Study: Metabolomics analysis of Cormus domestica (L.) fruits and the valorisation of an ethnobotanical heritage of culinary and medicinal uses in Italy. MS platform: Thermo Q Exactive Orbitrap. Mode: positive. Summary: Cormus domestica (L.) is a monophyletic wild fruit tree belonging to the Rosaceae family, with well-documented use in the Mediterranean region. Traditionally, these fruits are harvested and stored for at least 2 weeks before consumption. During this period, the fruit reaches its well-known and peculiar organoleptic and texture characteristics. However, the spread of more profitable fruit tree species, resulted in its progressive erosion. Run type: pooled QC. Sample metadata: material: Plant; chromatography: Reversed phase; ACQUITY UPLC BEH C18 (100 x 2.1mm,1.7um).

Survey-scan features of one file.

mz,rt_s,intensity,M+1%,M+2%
414.160,29,2.0e6,-,-
207.065,29,1.9e6,-,-
490.176,29,1.7e6,-,-
126.066,29,1.6e6,-,-
177.054,29,1.5e6,-,-
370.170,29,1.5e6,-,-
321.118,29,1.4e6,-,-
386.165,29,1.3e6,-,-
182.053,29,1.2e6,-,-
132.102,30,1.0e7,-,-
256.081,30,1.0e7,-,-
176.091,30,8.0e6,-,-
202.107,30,6.5e6,-,-
144.102,30,6.3e6,-,-
112.050,30,6.1e6,-,-
124.039,30,6.0e6,-,-
244.093,30,5.4e6,-,-
295.102,30,5.4e6,-,-
164.092,30,5.4e6,-,-
151.039,30,5.2e6,-,-
246.060,30,5.0e6,-,-
192.086,30,4.6e6,-,-
337.053,30,4.5e6,-,-
187.107,30,4.2e6,-,-
158.081,30,4.0e6,-,-
217.129,30,3.7e6,-,-
162.112,30,3.6e6,-,-
259.129,30,3.5e6,-,-
219.097,30,3.5e6,-,-
114.091,30,3.4e6,-,-
310.113,30,3.2e6,-,-
235.060,30,3.1e6,-,-
127.034,30,3.0e6,-,-
260.113,30,3.0e6,-,-
351.068,30,2.8e6,-,-
248.112,30,2.6e6,-,-
208.118,30,2.5e6,-,-
339.129,30,2.0e6,-,-
176.103,30,2.0e6,-,-
513.121,30,1.9e6,-,-
